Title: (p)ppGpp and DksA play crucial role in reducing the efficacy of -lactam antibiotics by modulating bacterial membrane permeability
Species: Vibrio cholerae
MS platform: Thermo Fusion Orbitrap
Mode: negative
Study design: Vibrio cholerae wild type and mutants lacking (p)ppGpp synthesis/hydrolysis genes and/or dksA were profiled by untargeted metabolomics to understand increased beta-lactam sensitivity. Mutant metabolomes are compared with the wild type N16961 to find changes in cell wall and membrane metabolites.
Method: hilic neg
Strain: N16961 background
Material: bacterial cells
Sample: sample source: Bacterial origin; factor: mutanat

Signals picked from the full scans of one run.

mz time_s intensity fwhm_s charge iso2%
221.0304 368 6.2e3 11 - -
113.0606 368 5.4e3 58 - -
493.0269 370 5.2e4 9 - -
405.0917 370 4.1e4 5 - -
499.1074 370 3.9e4 9 - -
497.0916 370 3.3e4 7 - -
665.1453 370 3.2e4 7 - -
160.0614 370 3.1e4 7 - -
414.0211 370 2.9e4 9 - -
618.0858 370 2.7e4 9 - -
575.1945 370 2.5e4 7 - -
270.9319 370 2.5e4 12 - -
518.0698 370 2.3e4 9 - -
196.9762 370 2.2e4 14 - -
156.0665 370 2.0e4 11 - -
404.1048 370 2.0e4 11 - -
268.9162 370 1.9e4 14 - -
516.0542 370 1.8e4 12 - -
271.0340 370 1.8e4 7 - -
215.0675 370 1.4e4 9 - -
449.0605 370 1.4e4 11 - -
687.1076 370 1.3e4 9 - -
364.9352 370 1.1e4 7 - -
245.0334 370 4.8e3 28 - -
495.0424 372 5.7e4 9 - -
442.0526 372 5.6e4 11 2 -
553.0481 372 4.3e4 9 - -
463.0973 372 2.5e4 7 - -
614.6416 372 2.4e4 7 - -
728.2291 372 1.9e4 7 - -
304.1153 372 1.6e4 11 - -
576.0752 372 1.5e4 9 - -
329.0305 372 1.3e4 7 - -
273.1207 372 1.3e4 14 - -
313.0445 372 1.2e4 7 - -
258.9860 372 1.0e4 9 - -
347.0531 372 7.6e3 11 - -
318.5119 373 6.0e4 7 - -
302.9446 373 3.7e4 7 - -
530.0684 373 2.7e4 9 - -
496.9871 373 2.3e4 7 - -
311.0152 373 2.2e4 7 - -
472.0628 373 2.1e4 7 - -
261.0018 373 2.0e4 9 - -
334.1258 373 1.7e4 12 - -
470.0473 373 1.6e4 7 - -
253.0094 373 1.5e4 7 - -
267.0737 373 1.4e4 7 - -
213.0041 373 1.3e4 35 - -
319.0074 373 1.2e4 7 - -
171.0774 373 1.2e4 12 - -
254.9679 373 1.1e4 7 - -
226.0123 373 1.0e4 12 - -
273.0020 373 9.5e3 7 - -
245.1145 375 5.4e4 7 - -
164.0386 375 5.1e4 7 - -
310.9940 375 3.3e4 11 - -
330.6046 375 3.2e4 7 - -
308.9784 375 3.2e4 11 - -
526.9979 375 2.8e4 5 - -
291.0836 375 2.7e4 25 - -
332.9552 375 2.5e4 5 - -
347.0398 375 1.8e4 9 - -
328.9373 375 1.8e4 16 - -
288.9969 375 1.7e4 9 - -
306.0498 375 1.6e4 7 - -
290.0997 375 1.5e4 14 - -
583.0586 375 1.3e4 7 - -
334.9525 375 7.8e3 18 - -
135.0308 375 6.5e3 18 - -
158.0821 375 6.5e3 50 - -
368.9996 377 5.8e4 11 - -
358.0547 377 4.9e4 9 - -
166.9751 377 4.8e4 18 - -
364.9448 377 4.6e4 9 - -
421.0058 377 4.5e4 11 - -
88.9879 377 3.9e4 25 - -
354.9839 377 3.5e4 9 - -
310.9578 377 3.1e4 7 - -
462.9218 377 2.8e4 5 - -
243.0390 377 2.8e4 9 - -
426.0225 377 2.7e4 20 - -
402.9951 377 2.7e4 12 - -
127.0512 377 2.6e4 9 - -
294.9628 377 2.6e4 5 - -
560.0791 377 2.1e4 7 - -
444.0328 377 2.1e4 14 - -
241.0121 377 2.1e4 11 - -
306.9395 377 1.8e4 12 - -
393.0443 377 1.7e4 9 - -
427.0052 377 1.6e4 11 - -
396.9946 377 1.6e4 9 - -
320.1102 377 1.6e4 7 - -
341.0257 377 1.6e4 14 - -
254.9005 377 1.5e4 5 - -
404.9164 377 1.1e4 7 - -
587.0191 377 9.2e3 7 - -
185.0819 377 7.2e3 58 - -
274.0337 377 7.2e3 7 - -
245.0070 377 6.7e3 9 - -
96.0089 377 6.3e3 57 - -
424.9661 379 5.0e4 7 - -
366.9605 379 3.2e4 9 - -
296.9785 379 2.4e4 14 - -
445.0158 379 2.4e4 9 - -
426.0576 379 1.7e4 7 - -
136.9644 379 1.7e4 21 - -
726.8426 379 1.6e4 14 - -
654.9852 379 1.6e4 12 - -
358.9479 379 1.5e4 12 - -
242.9913 379 1.5e4 14 - -
582.0749 379 1.5e4 7 - -
342.9841 379 1.2e4 14 - -
340.9683 379 1.2e4 9 - -
169.8771 379 1.1e4 21 - -
116.9828 379 1.0e4 20 - -
258.9707 379 7.2e3 9 - -
487.0263 379 6.2e3 9 - -
390.9006 381 5.4e4 9 - -
387.0102 381 5.3e4 11 - -
187.1089 381 4.9e4 11 - -
537.0631 381 4.9e4 9 - -
526.8335 381 3.9e4 12 - -
554.3072 381 3.7e4 9 2 -
214.8919 381 3.6e4 21 - -
174.9469 381 3.2e4 16 - -
113.0355 381 3.1e4 11 - -
688.8867 381 3.0e4 9 - -
179.0561 381 2.7e4 11 - -
266.0705 381 2.7e4 9 - -
158.9253 381 2.7e4 11 - -
601.1391 381 2.5e4 12 - -
282.9628 381 2.4e4 9 - -
378.9815 381 2.3e4 14 - -
412.8827 381 2.3e4 43 - -
180.9310 381 2.2e4 25 - -
221.0668 381 2.0e4 12 - -
574.9355 381 2.0e4 11 - -
229.0230 381 1.9e4 7 - -
460.0276 381 1.7e4 9 - -
598.2962 381 1.6e4 9 - -
334.9342 381 1.6e4 7 - -
624.8104 381 1.5e4 9 - -
421.0755 381 1.5e4 9 - -
332.8778 381 1.4e4 27 - -
214.9963 381 1.3e4 16 - -
617.0297 381 1.3e4 7 - -
549.0633 381 1.3e4 9 - -
230.9912 381 1.2e4 12 - -
824.8199 381 1.1e4 11 - -
458.2369 381 1.0e4 7 - -
143.0349 381 9.9e3 23 - -
264.9522 381 8.9e3 7 - -
180.0877 381 8.8e3 14 - -
166.0509 381 8.3e3 57 - -
80.9631 381 8.2e3 7 - -
409.1459 381 7.4e3 7 - -
254.9134 381 7.1e3 7 - -
432.9112 381 5.9e3 16 - -
281.0046 381 5.6e3 7 - -
254.9590 381 5.5e3 16 - -
135.9708 381 5.0e3 50 - -
199.0013 382 5.9e4 16 - -
611.1450 382 5.6e4 9 - -
507.9795 382 5.6e4 9 - -
410.0026 382 3.7e4 9 - -
670.0327 382 2.6e4 7 - -
605.9567 382 2.2e4 9 - -
476.9583 382 1.7e4 12 - -
385.0657 382 1.5e4 9 - -
294.9277 382 1.4e4 7 - -
214.0123 382 1.1e4 16 - -
444.0683 382 9.2e3 7 - -
386.0624 382 7.5e3 7 - -
164.9569 382 7.5e3 21 - -
545.9355 384 3.5e4 9 - -
258.0387 384 2.9e4 12 - -
643.9127 384 2.7e4 9 - -
741.8898 384 2.3e4 7 - -
334.0077 384 2.1e4 9 - -
174.0884 384 2.1e4 11 - -
198.9179 384 1.9e4 20 - -
779.8456 384 1.8e4 9 - -
431.9845 384 1.7e4 7 - -
610.0115 384 1.7e4 7 - -
296.0518 384 1.5e4 9 - -
131.0825 384 1.3e4 9 - -
469.9404 384 7.1e3 7 - -
356.0157 384 5.9e3 7 - -
558.1821 386 3.9e4 9 - -
216.9285 386 3.7e4 21 - -
373.2095 386 2.1e4 11 - -
681.8685 386 1.8e4 7 - -
485.9144 386 1.6e4 9 - -
583.8914 386 1.5e4 7 - -
246.9503 386 7.7e3 21 - -
710.8687 386 7.6e3 12 - -
564.7894 388 4.9e4 11 - -
289.1156 388 4.3e4 7 - -
314.9057 388 4.1e4 35 - -
439.0965 388 3.7e4 7 - -
700.7223 388 2.4e4 9 - -
662.7666 388 2.3e4 14 - -
498.1611 388 2.1e4 7 - -
548.8155 388 2.0e4 12 - -
530.8884 388 1.7e4 21 - -
684.7484 388 1.5e4 11 - -
596.1382 388 1.2e4 7 - -
798.6993 388 9.9e3 14 - -
514.9143 388 8.3e3 14 - -
612.8915 388 8.0e3 16 - -
646.7926 388 7.0e3 14 - -
234.1581 388 5.4e3 41 - -
177.0404 388 5.3e3 9 - -
566.7869 388 5.0e3 9 - -
466.8123 389 5.1e4 14 - -
352.8615 389 4.0e4 18 - -
602.7455 389 2.9e4 12 - -
525.1008 389 1.6e4 7 - -
228.0280 389 1.5e4 27 - -
738.6789 389 1.4e4 9 - -
252.0393 389 1.3e4 16 - -
722.7048 389 1.3e4 11 - -
234.9006 389 1.2e4 23 - -
523.2457 389 1.1e4 7 - -
350.8249 389 1.1e4 14 - -
760.6604 389 1.1e4 9 - -
776.6343 389 9.6e3 9 - -
666.8213 389 9.1e3 12 - -
836.6555 389 8.1e3 7 - -
820.6816 389 7.1e3 7 - -
472.8204 389 6.6e3 20 - -
112.0402 389 6.2e3 35 - -
294.1793 389 6.1e3 35 - -
570.7972 389 5.3e3 12 - -
318.1308 391 3.7e4 7 - -
504.7684 391 3.5e4 14 - -
488.7943 391 2.8e4 14 - -
450.8384 391 2.6e4 14 - -
154.9281 391 2.5e4 30 - -
640.7014 391 2.1e4 11 - -
178.0720 391 2.0e4 7 - -
586.7713 391 1.9e4 11 - -
624.7274 391 1.9e4 11 - -
578.7009 391 1.2e4 14 - -
312.8691 391 1.2e4 23 - -
196.9448 391 1.1e4 32 - -
312.1332 391 9.6e3 7 - -
506.7662 391 9.6e3 11 - -
526.7502 391 9.5e3 12 - -
190.0389 391 7.4e3 7 - -
608.7537 391 7.3e3 9 - -
136.8630 391 6.7e3 37 - -
468.8880 391 6.4e3 9 - -
642.6992 391 5.4e3 7 - -
241.1810 391 5.0e3 39 - -
222.9681 391 4.8e3 27 - -
260.1617 393 5.8e4 11 1 -
116.9723 393 3.1e4 9 - -
426.7939 393 2.0e4 20 3 -
277.1519 393 1.7e4 9 - -
406.7913 393 1.3e4 14 - -
542.7242 393 1.2e4 11 - -
268.8794 393 1.2e4 30 - -
428.7916 393 1.1e4 27 - -
270.0033 393 9.0e3 35 - -
580.6985 393 8.5e3 20 - -
714.6338 393 6.9e3 9 - -
662.6834 393 6.8e3 16 - -
272.0543 393 5.8e3 7 - -
442.7680 395 2.6e4 21 - -
172.8990 395 2.5e4 23 - -
406.8099 395 1.2e4 28 - -
480.7239 395 1.0e4 18 - -
106.0409 395 1.0e4 55 - -
276.9498 395 1.0e4 32 - -
500.7269 395 9.0e3 21 - -
390.8175 395 8.6e3 18 - -
156.9252 395 8.3e3 32 - -
600.6832 395 8.3e3 16 - -
78.9187 395 8.1e3 16 - -
135.0310 395 8.1e3 14 - -
698.6599 395 7.8e3 12 - -
502.7241 395 7.5e3 21 - -
474.9220 395 6.9e3 28 - -
205.1598 395 6.8e3 43 - -
410.8200 395 6.6e3 25 - -
141.9236 395 6.3e3 51 - -
482.7215 395 5.8e3 11 - -
300.8901 395 5.7e3 25 - -
448.7762 395 4.9e3 11 - -
116.9284 397 2.1e4 30 - -
444.7654 397 1.5e4 25 - -
366.7912 397 1.3e4 25 - -
292.8586 397 1.2e4 27 - -
464.7500 397 1.0e4 21 - -
159.1025 397 9.0e3 51 - -
135.8946 397 8.3e3 27 - -
616.6568 397 7.9e3 12 - -
564.7246 397 7.6e3 23 - -
518.6982 397 7.5e3 27 - -
80.9166 397 7.2e3 11 - -
538.6826 397 6.8e3 16 - -
670.3464 397 6.5e3 7 - -
289.9952 397 6.2e3 14 - -
540.7453 397 6.1e3 30 - -
127.0148 397 5.4e3 44 - -
556.6539 397 5.2e3 11 - -
652.6336 397 5.1e3 7 - -
213.1497 397 5.0e3 39 - -
218.0065 397 5.0e3 21 - -
306.8352 398 4.1e4 30 - -
290.8613 398 2.7e4 30 - -
562.7271 398 1.3e4 18 - -
150.0018 398 1.2e4 246 - -
99.0086 398 8.2e3 48 - -
418.7238 398 7.5e3 25 - -
516.7007 398 7.5e3 20 - -
420.7212 398 7.5e3 20 - -
478.7450 398 7.0e3 23 - -
191.1077 398 5.8e3 46 - -
103.0399 398 5.7e3 53 - -
466.7477 398 5.6e3 16 - -
456.6978 398 5.5e3 23 - -
546.7531 398 5.3e3 27 - -
404.7470 398 5.1e3 21 - -
94.9249 400 2.0e4 23 - -
308.8326 400 1.8e4 28 - -
376.9449 400 1.6e4 28 - -
274.1411 400 1.5e4 7 - -
220.9710 400 1.4e4 30 - -
124.0402 400 7.6e3 53 - -
112.0232 400 7.0e3 48 - -
312.1723 400 6.6e3 35 - -
274.8874 400 6.5e3 25 - -
215.0099 400 6.4e3 37 - -
127.0763 400 5.8e3 44 - -
417.3224 400 5.7e3 34 - -
348.8199 400 4.8e3 16 - -
601.1391 402 4.2e4 7 - -
341.1090 402 2.9e4 9 - -
161.0454 402 2.7e4 11 - -
549.1675 402 2.2e4 7 - -
541.1352 402 2.2e4 9 - -
661.1605 402 1.7e4 9 - -
167.8775 402 1.5e4 62 - -
380.7678 402 1.5e4 27 - -
169.8771 402 1.5e4 43 - -
364.7938 402 1.3e4 27 - -
382.7652 402 1.3e4 28 - -
699.1162 402 1.2e4 7 - -
737.0722 402 1.2e4 5 - -
402.7498 402 6.4e3 27 - -
112.9991 402 6.3e3 32 - -
183.1027 402 6.1e3 28 - -
440.7237 402 5.9e3 14 - -
163.0399 402 4.8e3 39 - -
110.8989 404 3.8e4 28 - -
92.9278 404 3.1e4 27 - -
282.7908 404 1.2e4 27 - -
266.8169 404 8.3e3 27 - -
328.8173 404 8.0e3 25 - -
269.2488 404 7.7e3 51 - -
171.0662 404 7.7e3 108 - -
372.8645 404 7.2e3 27 - -
375.2485 404 6.0e3 35 - -
223.0824 404 5.8e3 30 - -
227.9949 404 5.7e3 21 - -
542.7430 404 5.3e3 27 - -
194.9059 404 5.1e3 21 - -
438.7266 404 4.9e3 14 - -
135.9208 405 1.1e4 25 - -
112.8959 405 8.5e3 23 - -
320.7647 405 6.4e3 12 - -
171.8742 405 5.2e3 41 - -
390.2945 405 5.2e3 34 - -
213.1861 405 4.9e3 23 - -
390.7967 405 4.8e3 27 - -
404.8122 407 2.2e4 30 - -
254.8848 407 1.4e4 25 - -
510.8600 407 1.2e4 21 - -
135.0311 407 7.3e3 23 - -
217.1195 407 7.2e3 7 - -
244.8349 407 7.1e3 23 - -
96.9599 407 6.5e3 20 - -
279.2331 407 6.1e3 32 - -
464.7684 407 5.9e3 23 - -
123.0562 407 5.6e3 28 - -
396.9089 407 5.5e3 21 - -
155.0461 407 5.1e3 12 - -
406.9495 407 4.8e3 12 - -
378.2280 409 1.5e4 23 - -
488.8129 409 9.4e3 23 - -
159.9652 409 9.3e3 28 - -
178.8404 409 8.9e3 34 - -
143.9154 409 8.7e3 30 - -
330.8147 409 7.6e3 16 - -
284.7881 409 7.6e3 27 - -
268.8141 409 6.9e3 23 - -
248.9734 409 6.9e3 43 - -
